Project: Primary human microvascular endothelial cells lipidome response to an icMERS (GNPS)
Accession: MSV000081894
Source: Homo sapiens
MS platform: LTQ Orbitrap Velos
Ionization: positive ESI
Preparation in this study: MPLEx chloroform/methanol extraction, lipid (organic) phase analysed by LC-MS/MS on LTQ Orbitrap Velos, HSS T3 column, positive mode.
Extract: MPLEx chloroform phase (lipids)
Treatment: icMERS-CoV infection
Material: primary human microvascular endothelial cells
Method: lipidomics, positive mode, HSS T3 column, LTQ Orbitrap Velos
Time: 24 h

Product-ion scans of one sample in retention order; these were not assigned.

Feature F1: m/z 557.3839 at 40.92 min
| m/z | rel. int. |
|---|---|
| 292.1646 | 13 |
| 445.3142 | 10 |
| 475.5141 | 3 |
| 484.4901 | 2 |
| 494.3227 | 4 |
| 499.5105 | 2 |
| 501.2949 | 100 |
| 502.5357 | 3 |
| 511.5536 | 2 |
| 512.4916 | 2 |
| 521.3925 | 3 |
| 538.8500 | 5 |
| 539.4926 | 25 |
| 540.4355 | 32 |
| 548.9659 | 2 |

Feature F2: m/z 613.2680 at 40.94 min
| m/z | rel. int. |
|---|---|
| 239.2276 | 20 |
| 269.2411 | 10 |
| 298.3283 | 9 |
| 299.1907 | 15 |
| 325.2998 | 11 |
| 327.3524 | 20 |
| 339.1601 | 9 |
| 340.2514 | 11 |
| 354.9806 | 15 |
| 356.0874 | 16 |
| 357.1935 | 12 |
| 358.1493 | 11 |
| 380.8406 | 11 |
| 483.4308 | 12 |
| 515.4683 | 14 |
| 517.5975 | 47 |
| 519.5675 | 25 |
| 548.7172 | 12 |
| 549.6392 | 10 |
| 553.4182 | 12 |
| 554.9012 | 30 |
| 555.6766 | 29 |
| 556.5337 | 13 |
| 557.4644 | 58 |
| 594.7691 | 19 |
| 595.6080 | 93 |
| 596.4006 | 100 |
| 604.7778 | 37 |

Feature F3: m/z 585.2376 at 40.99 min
| m/z | rel. int. |
|---|---|
| 211.1817 | 21 |
| 340.0779 | 11 |
| 566.3289 | 3 |
| 568.0804 | 100 |

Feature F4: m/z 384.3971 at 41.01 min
| m/z | rel. int. |
|---|---|
| 92.9715 | 4 |
| 95.0622 | 5 |
| 109.1010 | 4 |
| 111.1167 | 5 |
| 153.1416 | 4 |
| 154.2035 | 4 |
| 196.1824 | 4 |
| 198.8747 | 4 |
| 224.2353 | 5 |
| 288.8135 | 4 |
| 298.3090 | 6 |
| 310.3091 | 32 |
| 313.1841 | 4 |
| 323.3297 | 100 |
| 324.3613 | 23 |
| 328.3569 | 23 |
| 338.3765 | 6 |
| 342.3715 | 8 |
| 355.6986 | 4 |
| 366.3726 | 75 |

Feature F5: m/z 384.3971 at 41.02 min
| m/z | rel. int. |
|---|---|
| 356.4395 | 3 |
| 366.4458 | 100 |
| 367.3957 | 14 |
| 384.3958 | 15 |

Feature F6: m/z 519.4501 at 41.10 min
| m/z | rel. int. |
|---|---|
| 363.3760 | 2 |
| 364.4193 | 8 |
| 365.3572 | 9 |
| 405.3858 | 11 |
| 406.3480 | 62 |
| 407.3604 | 100 |
| 408.4875 | 2 |
| 413.3280 | 3 |
| 463.5420 | 3 |
| 501.5165 | 30 |
| 502.4582 | 5 |
| 504.4615 | 17 |

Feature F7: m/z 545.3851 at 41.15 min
| m/z | rel. int. |
|---|---|
| 165.1343 | 4 |
| 191.2293 | 3 |
| 227.1842 | 3 |
| 261.3248 | 3 |
| 307.2228 | 5 |
| 342.4202 | 3 |
| 359.3309 | 5 |
| 403.1427 | 10 |
| 431.3855 | 4 |
| 433.3210 | 7 |
| 441.3210 | 3 |
| 447.1325 | 4 |
| 459.4090 | 6 |
| 461.4807 | 5 |
| 471.3472 | 10 |
| 485.5542 | 8 |
| 487.5105 | 9 |
| 489.2910 | 80 |
| 499.6050 | 25 |
| 500.4085 | 100 |
| 501.4906 | 2 |
| 502.3852 | 6 |
| 503.4227 | 3 |
| 509.5674 | 5 |
| 510.4417 | 5 |
| 527.4644 | 71 |
| 528.5207 | 16 |
| 536.6572 | 3 |

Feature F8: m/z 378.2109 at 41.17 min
| m/z | rel. int. |
|---|---|
| 99.1199 | 36 |
| 111.1387 | 14 |
| 115.0294 | 26 |
| 121.1195 | 8 |
| 123.1389 | 23 |
| 123.9903 | 9 |
| 125.0266 | 9 |
| 142.0694 | 11 |
| 169.1951 | 14 |
| 193.1840 | 11 |
| 195.0042 | 17 |
| 205.2065 | 13 |
| 243.2792 | 8 |
| 248.1569 | 7 |
| 253.2509 | 8 |
| 264.2618 | 8 |
| 266.2911 | 12 |
| 294.3630 | 10 |
| 301.0693 | 8 |
| 315.2178 | 17 |
| 318.3817 | 8 |
| 320.3869 | 16 |
| 321.3008 | 12 |
| 322.2799 | 9 |
| 336.7247 | 11 |
| 343.3234 | 8 |
| 360.3347 | 100 |
| 361.1405 | 40 |

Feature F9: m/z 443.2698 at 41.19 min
| m/z | rel. int. |
|---|---|
| 191.1918 | 3 |
| 271.2763 | 3 |
| 275.2182 | 2 |
| 317.3900 | 2 |
| 331.2404 | 6 |
| 387.2555 | 100 |
| 388.2954 | 12 |
| 397.4645 | 3 |
| 398.4264 | 9 |
| 425.4052 | 34 |
| 426.4258 | 7 |
| 436.4442 | 3 |

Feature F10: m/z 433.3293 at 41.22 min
| m/z | rel. int. |
|---|---|
| 85.1189 | 41 |
| 127.1132 | 74 |
| 141.1295 | 80 |
| 149.0215 | 7 |
| 275.1157 | 93 |
| 289.1264 | 100 |
| 293.1951 | 22 |
| 307.2158 | 21 |
| 377.4234 | 3 |
| 415.4995 | 3 |

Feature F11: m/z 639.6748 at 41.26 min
| m/z | rel. int. |
|---|---|
| 247.2617 | 3 |
| 314.3593 | 28 |
| 326.3820 | 15 |
| 369.1665 | 6 |
| 411.1419 | 4 |
| 433.7483 | 7 |
| 435.5022 | 3 |
| 505.4198 | 3 |
| 518.5813 | 3 |
| 523.4669 | 4 |
| 527.2629 | 9 |
| 531.4876 | 3 |
| 534.3932 | 4 |
| 558.6863 | 6 |
| 560.4379 | 3 |
| 564.6823 | 6 |
| 565.5911 | 7 |
| 576.5927 | 7 |
| 579.5274 | 4 |
| 581.3820 | 16 |
| 582.3107 | 5 |
| 583.3121 | 100 |
| 584.3365 | 24 |
| 594.5705 | 9 |
| 604.5327 | 4 |
| 621.5388 | 35 |
| 622.5719 | 23 |
| 623.6314 | 5 |

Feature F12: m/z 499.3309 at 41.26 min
| m/z | rel. int. |
|---|---|
| 331.1449 | 3 |
| 387.2068 | 34 |
| 443.2693 | 100 |
| 499.3315 | 20 |

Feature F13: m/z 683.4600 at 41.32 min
| m/z | rel. int. |
|---|---|
| 307.2200 | 2 |
| 309.3526 | 3 |
| 314.2835 | 8 |
| 370.4311 | 20 |
| 429.1791 | 3 |
| 475.3125 | 2 |
| 559.6502 | 3 |
| 589.7201 | 3 |
| 595.6576 | 3 |
| 623.5616 | 10 |
| 624.5161 | 35 |
| 625.5374 | 8 |
| 627.5410 | 5 |
| 638.7015 | 3 |
| 646.5884 | 3 |
| 647.6368 | 2 |
| 664.8409 | 4 |
| 666.2668 | 100 |

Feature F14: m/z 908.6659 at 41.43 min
| m/z | rel. int. |
|---|---|
| 227.1710 | 68 |
| 255.1862 | 100 |
| 282.9829 | 24 |
| 487.2747 | 4 |
| 515.3461 | 3 |
| 559.3913 | 3 |
| 627.5694 | 10 |
| 647.5655 | 2 |
| 648.5654 | 17 |
| 649.5375 | 99 |
| 650.2169 | 3 |
| 667.5502 | 3 |
| 879.0064 | 3 |
| 891.5309 | 32 |
| 908.6552 | 3 |

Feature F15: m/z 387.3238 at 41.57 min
| m/z | rel. int. |
|---|---|
| 135.1042 | 2 |
| 149.0350 | 4 |
| 173.0943 | 10 |
| 201.0951 | 100 |
| 202.1245 | 3 |
| 203.0788 | 2 |
| 205.1603 | 2 |
| 217.1622 | 7 |
| 219.1709 | 13 |
| 243.1836 | 15 |
| 261.2537 | 3 |
| 323.3388 | 3 |
| 331.2560 | 9 |
| 369.2231 | 9 |
| 370.1998 | 4 |

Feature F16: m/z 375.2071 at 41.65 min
| m/z | rel. int. |
|---|---|
| 123.1639 | 2 |
| 189.1167 | 3 |
| 263.1619 | 3 |
| 319.1255 | 100 |
| 320.1767 | 12 |
| 357.3308 | 6 |
| 358.2277 | 3 |

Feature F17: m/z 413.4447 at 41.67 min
| m/z | rel. int. |
|---|---|
| 111.1355 | 8 |
| 129.1654 | 6 |
| 171.1268 | 5 |
| 203.1782 | 11 |
| 211.0831 | 4 |
| 213.1901 | 4 |
| 217.1118 | 7 |
| 242.9168 | 6 |
| 245.1864 | 21 |
| 255.3106 | 7 |
| 269.2370 | 10 |
| 273.2181 | 8 |
| 283.3456 | 23 |
| 287.2983 | 21 |
| 295.2141 | 5 |
| 301.2592 | 45 |
| 302.3783 | 10 |
| 325.3510 | 8 |
| 326.3804 | 8 |
| 353.3552 | 17 |
| 357.3829 | 24 |
| 367.4177 | 14 |
| 369.4024 | 10 |
| 371.3581 | 6 |
| 377.4031 | 13 |
| 381.3414 | 6 |
| 395.3523 | 100 |
| 396.3799 | 56 |

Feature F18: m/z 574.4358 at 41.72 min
| m/z | rel. int. |
|---|---|
| 235.2852 | 4 |
| 237.2270 | 4 |
| 285.3022 | 5 |
| 292.3249 | 4 |
| 385.4238 | 5 |
| 402.4229 | 4 |
| 419.4222 | 5 |
| 420.4842 | 12 |
| 425.4129 | 4 |
| 469.4528 | 6 |
| 476.3609 | 7 |
| 486.5417 | 5 |
| 487.3484 | 50 |
| 489.4898 | 4 |
| 492.2805 | 5 |
| 513.0880 | 5 |
| 514.1323 | 3 |
| 516.5292 | 5 |
| 517.6085 | 9 |
| 518.3440 | 43 |
| 519.0333 | 11 |
| 529.4248 | 13 |
| 530.4307 | 6 |
| 538.5559 | 7 |
| 539.4504 | 16 |
| 555.5382 | 18 |
| 556.4623 | 100 |
| 557.4359 | 33 |

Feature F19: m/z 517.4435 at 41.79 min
| m/z | rel. int. |
|---|---|
| 363.3560 | 14 |
| 405.3516 | 100 |
| 445.4291 | 5 |
| 502.4537 | 12 |

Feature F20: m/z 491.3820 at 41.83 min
| m/z | rel. int. |
|---|---|
| 109.1477 | 3 |
| 123.0663 | 5 |
| 137.1190 | 4 |
| 139.1479 | 3 |
| 151.1590 | 6 |
| 177.2069 | 2 |
| 195.2115 | 3 |
| 239.2116 | 3 |
| 293.3553 | 2 |
| 307.2897 | 3 |
| 363.2961 | 2 |
| 365.4158 | 3 |
| 377.3615 | 3 |
| 379.3660 | 3 |
| 417.4376 | 3 |
| 431.4470 | 9 |
| 433.4662 | 14 |
| 434.3408 | 4 |
| 435.3662 | 15 |
| 445.5172 | 4 |
| 446.4157 | 7 |
| 447.4738 | 3 |
| 449.5086 | 4 |
| 455.5140 | 11 |
| 461.5248 | 2 |
| 473.4167 | 100 |
| 474.4554 | 8 |

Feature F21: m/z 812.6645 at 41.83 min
| m/z | rel. int. |
|---|---|
| 184.0729 | 20 |
| 207.9976 | 14 |
| 319.1451 | 6 |
| 326.3409 | 95 |
| 341.3044 | 3 |
| 375.2070 | 100 |
| 431.2694 | 87 |
| 487.3319 | 25 |
| 605.5477 | 3 |
| 627.5300 | 8 |

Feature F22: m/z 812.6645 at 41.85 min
| m/z | rel. int. |
|---|---|
| 326.3755 | 42 |
| 375.1921 | 2 |
| 431.2715 | 11 |
| 487.3035 | 100 |
| 487.9313 | 3 |
| 627.6260 | 26 |

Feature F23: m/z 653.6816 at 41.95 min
| m/z | rel. int. |
|---|---|
| 227.2372 | 18 |
| 256.2911 | 3 |
| 326.3650 | 54 |
| 327.3824 | 100 |
| 341.3832 | 3 |
| 351.2857 | 2 |
| 361.2063 | 2 |
| 369.2589 | 2 |
| 384.7837 | 2 |
| 595.6686 | 2 |
| 597.3621 | 4 |
| 598.5097 | 2 |
| 607.5437 | 5 |
| 635.6326 | 6 |
| 636.5836 | 4 |

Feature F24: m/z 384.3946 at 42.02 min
| m/z | rel. int. |
|---|---|
| 98.9453 | 2 |
| 100.1389 | 2 |
| 143.0569 | 3 |
| 149.9183 | 2 |
| 160.0945 | 3 |
| 272.2945 | 4 |
| 297.7074 | 3 |
| 310.3096 | 30 |
| 323.3302 | 33 |
| 324.3607 | 9 |
| 328.3547 | 4 |
| 342.3738 | 7 |
| 354.3756 | 3 |
| 356.3845 | 3 |
| 366.3715 | 100 |

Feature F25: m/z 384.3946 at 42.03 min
| m/z | rel. int. |
|---|---|
| 272.2363 | 3 |
| 310.3525 | 11 |
| 323.3367 | 14 |
| 324.2248 | 2 |
| 366.4180 | 100 |
| 367.3209 | 7 |

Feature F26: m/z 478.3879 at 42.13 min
| m/z | rel. int. |
|---|---|
| 431.9534 | 3 |
| 433.3097 | 100 |
| 434.0904 | 2 |
| 460.4680 | 10 |
| 461.3909 | 4 |

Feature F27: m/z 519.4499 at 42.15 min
| m/z | rel. int. |
|---|---|
| 363.3241 | 3 |
| 364.3230 | 13 |
| 365.2831 | 13 |
| 405.3813 | 10 |
| 406.3482 | 63 |
| 407.3314 | 100 |
| 408.4112 | 2 |
| 447.4019 | 4 |
| 463.3682 | 5 |
| 483.5344 | 3 |
| 501.4875 | 27 |
| 502.4037 | 3 |
| 503.4043 | 2 |
| 504.4293 | 16 |

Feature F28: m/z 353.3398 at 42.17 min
| m/z | rel. int. |
|---|---|
| 95.0848 | 11 |
| 97.0644 | 2 |
| 97.1006 | 10 |
| 99.0797 | 2 |
| 107.0847 | 2 |
| 109.1006 | 12 |
| 111.1164 | 9 |
| 121.1007 | 4 |
| 123.1164 | 8 |
| 125.1324 | 3 |
| 135.1164 | 7 |
| 137.1319 | 6 |
| 139.1107 | 2 |
| 149.1322 | 4 |
| 151.1478 | 5 |
| 163.1482 | 3 |
| 165.1635 | 3 |
| 191.1788 | 5 |
| 193.1949 | 2 |
| 285.1837 | 2 |
| 285.2780 | 8 |
| 287.7574 | 2 |
| 295.2979 | 2 |
| 303.3055 | 2 |
| 311.2923 | 2 |
| 317.3208 | 7 |
| 335.3294 | 35 |
| 353.3354 | 100 |

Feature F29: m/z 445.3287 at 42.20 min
| m/z | rel. int. |
|---|---|
| 109.1010 | 2 |
| 132.1378 | 100 |
| 149.0229 | 14 |
| 149.0591 | 5 |
| 193.0853 | 7 |
| 314.3408 | 40 |
| 333.2752 | 10 |
| 377.3177 | 3 |
| 389.1869 | 2 |

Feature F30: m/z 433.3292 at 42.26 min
| m/z | rel. int. |
|---|---|
| 85.0946 | 32 |
| 127.1048 | 54 |
| 141.1412 | 67 |
| 149.0023 | 16 |
| 195.0528 | 4 |
| 275.0750 | 100 |
| 289.1358 | 81 |
| 293.1362 | 17 |
| 307.1370 | 14 |
| 415.3881 | 6 |

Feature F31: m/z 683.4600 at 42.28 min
| m/z | rel. int. |
|---|---|
| 264.2379 | 15 |
| 268.9001 | 6 |
| 283.2911 | 5 |
| 291.2906 | 7 |
| 321.1527 | 6 |
| 363.2083 | 8 |
| 365.4391 | 7 |
| 370.3867 | 80 |
| 401.3012 | 5 |
| 413.3335 | 7 |
| 429.1805 | 6 |
| 491.4272 | 10 |
| 503.5435 | 42 |
| 505.5811 | 9 |
| 520.5550 | 5 |
| 521.5544 | 22 |
| 551.4681 | 6 |
| 559.4745 | 9 |
| 609.5571 | 7 |
| 623.4825 | 5 |
| 625.6023 | 10 |
| 627.6136 | 8 |
| 635.9120 | 5 |
| 638.5317 | 17 |
| 647.6351 | 8 |
| 665.6223 | 31 |
| 666.3204 | 100 |
| 667.1076 | 5 |

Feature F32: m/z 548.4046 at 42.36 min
| m/z | rel. int. |
|---|---|
| 210.1928 | 6 |
| 211.1680 | 3 |
| 376.4625 | 3 |
| 394.4219 | 31 |
| 503.3388 | 6 |
| 505.3508 | 3 |
| 530.4112 | 100 |
| 531.4702 | 13 |

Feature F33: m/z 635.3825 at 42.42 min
| m/z | rel. int. |
|---|---|
| 401.2755 | 3 |
| 429.2760 | 2 |
| 457.2981 | 27 |
| 513.2911 | 10 |
| 523.3149 | 5 |
| 579.3610 | 100 |
| 617.5691 | 3 |

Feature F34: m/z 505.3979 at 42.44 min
| m/z | rel. int. |
|---|---|
| 123.0939 | 3 |
| 151.1557 | 3 |
| 165.0907 | 2 |
| 195.1882 | 4 |
| 293.2512 | 4 |
| 333.3427 | 2 |
| 345.7038 | 3 |
| 365.4512 | 3 |
| 375.2794 | 3 |
| 379.4520 | 3 |
| 389.4095 | 3 |
| 393.2775 | 6 |
| 407.3246 | 2 |
| 417.4495 | 5 |
| 429.3943 | 3 |
| 431.3697 | 5 |
| 445.3844 | 7 |
| 447.4680 | 5 |
| 448.3584 | 14 |
| 449.2652 | 48 |
| 459.5530 | 6 |
| 460.4441 | 2 |
| 461.5165 | 3 |
| 469.4835 | 8 |
| 475.3387 | 3 |
| 487.4728 | 100 |
| 488.4916 | 5 |
| 497.1361 | 2 |

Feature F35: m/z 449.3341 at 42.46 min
| m/z | rel. int. |
|---|---|
| 97.0516 | 3 |
| 123.1483 | 13 |
| 125.1589 | 3 |
| 137.1736 | 4 |
| 141.1389 | 6 |
| 142.1560 | 5 |
| 151.1060 | 7 |
| 163.1666 | 3 |
| 165.1702 | 6 |
| 193.1831 | 5 |
| 263.2661 | 4 |
| 279.1212 | 3 |
| 290.2049 | 6 |
| 291.1827 | 6 |
| 307.2688 | 3 |
| 308.2588 | 6 |
| 309.2560 | 12 |
| 323.3064 | 3 |
| 333.3378 | 3 |
| 337.2578 | 5 |
| 389.3605 | 3 |
| 391.4120 | 15 |
| 393.3315 | 14 |
| 403.3637 | 3 |
| 407.4971 | 4 |
| 413.4604 | 10 |
| 431.3872 | 100 |
| 432.2097 | 4 |

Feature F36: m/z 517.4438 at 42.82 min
| m/z | rel. int. |
|---|---|
| 363.3260 | 15 |
| 405.3618 | 100 |
| 406.0054 | 5 |
| 445.5204 | 4 |
| 502.4855 | 13 |

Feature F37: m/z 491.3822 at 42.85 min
| m/z | rel. int. |
|---|---|
| 109.1262 | 4 |
| 123.0857 | 9 |
| 137.1502 | 3 |
| 139.1303 | 2 |
| 151.1675 | 6 |
| 177.1893 | 2 |
| 191.1299 | 3 |
| 193.1753 | 4 |
| 281.3132 | 3 |
| 321.2702 | 3 |
| 347.3177 | 3 |
| 349.3969 | 3 |
| 389.2351 | 3 |
| 403.3533 | 3 |
| 417.3460 | 3 |
| 419.3399 | 3 |
| 431.4034 | 14 |
| 433.3753 | 14 |
| 434.4250 | 4 |
| 435.2814 | 16 |
| 445.4497 | 5 |
| 446.3315 | 9 |
| 455.4639 | 9 |
| 461.5327 | 3 |
| 463.4296 | 3 |
| 473.4346 | 100 |
| 474.2518 | 6 |
| 482.3629 | 3 |

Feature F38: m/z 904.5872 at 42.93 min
| m/z | rel. int. |
|---|---|
| 287.0573 | 32 |
| 309.3395 | 13 |
| 436.4955 | 15 |
| 574.3573 | 12 |
| 599.5307 | 15 |
| 605.5494 | 18 |
| 644.7346 | 49 |
| 645.6265 | 100 |
| 700.1077 | 18 |
| 719.5831 | 32 |
| 759.8109 | 17 |
| 760.5910 | 13 |
| 788.4117 | 12 |
| 794.4600 | 14 |
| 806.7183 | 16 |
| 807.8206 | 24 |
| 808.6848 | 17 |
| 817.6403 | 50 |
| 818.6362 | 36 |
| 820.7395 | 21 |
| 842.2157 | 16 |
| 845.5163 | 14 |
| 862.8013 | 12 |
| 868.8608 | 17 |
| 869.9218 | 24 |
| 874.2951 | 24 |
| 886.5718 | 40 |
| 887.7082 | 81 |

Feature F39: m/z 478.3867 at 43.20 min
| m/z | rel. int. |
|---|---|
| 242.2567 | 3 |
| 433.3320 | 100 |
| 460.4274 | 18 |
| 461.3506 | 7 |

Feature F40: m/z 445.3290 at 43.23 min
| m/z | rel. int. |
|---|---|
| 97.1006 | 2 |
| 123.1161 | 2 |
| 132.1379 | 100 |
| 149.0229 | 15 |
| 149.0595 | 4 |
| 193.0851 | 6 |
| 314.3409 | 40 |
| 389.2207 | 10 |
| 427.3530 | 4 |

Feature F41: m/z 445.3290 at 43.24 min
| m/z | rel. int. |
|---|---|
| 132.1065 | 82 |
| 139.1164 | 76 |
| 141.1420 | 48 |
| 149.1208 | 9 |
| 167.1633 | 5 |
| 189.1398 | 7 |
| 193.1862 | 4 |
| 207.0875 | 3 |
| 235.2273 | 3 |
| 275.2283 | 3 |
| 277.2771 | 3 |
| 285.1540 | 3 |
| 287.1480 | 42 |
| 288.3527 | 5 |
| 289.2697 | 41 |
| 291.2899 | 5 |
| 305.2410 | 12 |
| 307.2127 | 55 |
| 314.3889 | 100 |
| 319.3667 | 6 |
| 333.3269 | 8 |
| 347.3070 | 4 |
| 387.4389 | 3 |
| 389.2729 | 48 |
| 409.4755 | 4 |
| 427.4592 | 54 |
| 428.4644 | 8 |
| 429.2113 | 17 |

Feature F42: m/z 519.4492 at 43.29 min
| m/z | rel. int. |
|---|---|
| 109.0806 | 3 |
| 151.1714 | 7 |
| 193.1736 | 5 |
| 207.1768 | 3 |
| 233.2801 | 3 |
| 251.2371 | 3 |
| 263.1879 | 4 |
| 279.1375 | 3 |
| 291.3180 | 3 |
| 365.3496 | 4 |
| 379.3887 | 4 |
| 391.4634 | 4 |
| 395.3849 | 3 |
| 405.2835 | 3 |
| 406.3645 | 28 |
| 407.3142 | 40 |
| 413.3439 | 4 |
| 443.4034 | 3 |
| 445.4120 | 5 |
| 447.4491 | 2 |
| 461.2878 | 3 |
| 463.3798 | 6 |
| 474.4271 | 3 |
| 483.5534 | 9 |
| 484.4526 | 3 |
| 501.4241 | 100 |
| 502.3726 | 7 |
| 504.4902 | 5 |

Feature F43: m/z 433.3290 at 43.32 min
| m/z | rel. int. |
|---|---|
| 99.1055 | 19 |
| 127.1206 | 76 |
| 141.0845 | 93 |
| 149.0395 | 45 |
| 167.0738 | 2 |
| 177.1972 | 3 |
| 195.0410 | 7 |
| 275.1355 | 100 |
| 287.2419 | 3 |
| 289.1139 | 99 |
| 293.1714 | 44 |
| 307.2202 | 39 |
| 321.2129 | 3 |
| 335.3170 | 3 |
| 349.3967 | 2 |
| 363.4252 | 3 |
| 377.3485 | 4 |
| 415.3889 | 21 |
| 416.3853 | 2 |

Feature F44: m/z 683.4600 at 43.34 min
| m/z | rel. int. |
|---|---|
| 309.3171 | 5 |
| 311.2378 | 2 |
| 355.3899 | 2 |
| 370.4461 | 37 |
| 371.2564 | 3 |
| 429.1255 | 3 |
| 433.5179 | 2 |
| 551.5223 | 2 |
| 605.7034 | 3 |
| 624.5432 | 3 |
| 625.5646 | 6 |
| 627.3844 | 3 |
| 665.4351 | 23 |
| 666.3234 | 100 |

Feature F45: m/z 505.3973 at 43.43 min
| m/z | rel. int. |
|---|---|
| 151.1557 | 4 |
| 193.1843 | 2 |
| 195.1851 | 3 |
| 247.1575 | 3 |
| 251.1725 | 4 |
| 265.1700 | 6 |
| 267.2292 | 2 |
| 307.3462 | 2 |
| 321.1442 | 4 |
| 347.2493 | 4 |
| 365.3862 | 3 |
| 391.3924 | 3 |
| 393.3199 | 4 |
| 405.4436 | 4 |
| 407.3900 | 2 |
| 432.4341 | 2 |
| 447.4861 | 5 |
| 449.3003 | 22 |
| 451.1612 | 3 |
| 459.4493 | 3 |
| 469.4336 | 13 |
| 487.4676 | 100 |
| 488.4235 | 8 |
| 496.9117 | 8 |

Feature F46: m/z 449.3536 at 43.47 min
| m/z | rel. int. |
|---|---|
| 85.0854 | 25 |
| 95.0778 | 5 |
| 100.0549 | 5 |
| 109.1019 | 6 |
| 123.0589 | 16 |
| 137.1381 | 5 |
| 141.0793 | 42 |
| 142.1114 | 38 |
| 143.1906 | 12 |
| 149.0540 | 4 |
| 150.0692 | 4 |
| 151.1637 | 11 |
| 165.1465 | 9 |
| 167.0225 | 4 |
| 193.1447 | 6 |
| 289.1538 | 14 |
| 290.1488 | 27 |
| 291.1240 | 24 |
| 307.2145 | 17 |
| 308.1920 | 41 |
| 309.1934 | 53 |
| 375.4165 | 4 |
| 389.4218 | 4 |
| 391.3633 | 12 |
| 393.2572 | 10 |
| 413.3865 | 8 |
| 431.3752 | 100 |
| 432.4327 | 4 |

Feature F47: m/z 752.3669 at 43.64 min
| m/z | rel. int. |
|---|---|
| 184.0704 | 100 |
| 285.0659 | 5 |
| 361.2964 | 10 |
| 363.3232 | 5 |
| 364.4131 | 9 |
| 392.3974 | 11 |
| 468.2188 | 5 |
| 497.3769 | 6 |
| 498.5685 | 6 |
| 501.4465 | 5 |
| 519.5702 | 5 |
| 533.0803 | 5 |
| 611.5792 | 22 |
| 626.5673 | 7 |
| 628.7908 | 7 |
| 664.4591 | 6 |
| 665.5465 | 5 |
| 676.4819 | 7 |
| 693.2122 | 12 |
| 694.4550 | 8 |
| 703.4399 | 7 |
| 707.3177 | 6 |
| 709.1552 | 6 |
| 717.7921 | 12 |
| 720.6384 | 7 |
| 733.8152 | 10 |
| 734.6637 | 25 |
| 735.5782 | 17 |

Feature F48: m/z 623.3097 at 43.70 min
| m/z | rel. int. |
|---|---|
| 267.2336 | 18 |
| 322.0072 | 11 |
| 511.2780 | 9 |
| 567.3353 | 100 |
| 604.5356 | 2 |
| 605.7253 | 15 |
| 606.3582 | 36 |

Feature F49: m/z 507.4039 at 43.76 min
| m/z | rel. int. |
|---|---|
| 151.1718 | 3 |
| 451.4062 | 3 |
| 461.4460 | 3 |
| 471.4060 | 13 |
| 489.4816 | 100 |

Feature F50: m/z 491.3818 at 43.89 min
| m/z | rel. int. |
|---|---|
| 123.0644 | 9 |
| 193.2065 | 3 |
| 349.3811 | 2 |
| 363.4128 | 2 |
| 375.4450 | 3 |
| 379.4104 | 3 |
| 389.4069 | 3 |
| 417.4763 | 4 |
| 433.5230 | 9 |
| 435.3450 | 6 |
| 445.4862 | 5 |
| 446.4836 | 3 |
| 455.5536 | 10 |
| 463.5239 | 2 |
| 473.4550 | 100 |
| 474.3715 | 7 |
| 483.0985 | 2 |

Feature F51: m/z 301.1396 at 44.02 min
| m/z | rel. int. |
|---|---|
| 240.2318 | 10 |
| 246.2117 | 2 |
| 252.0586 | 2 |
| 258.7650 | 2 |
| 282.3152 | 5 |
| 301.1396 | 100 |
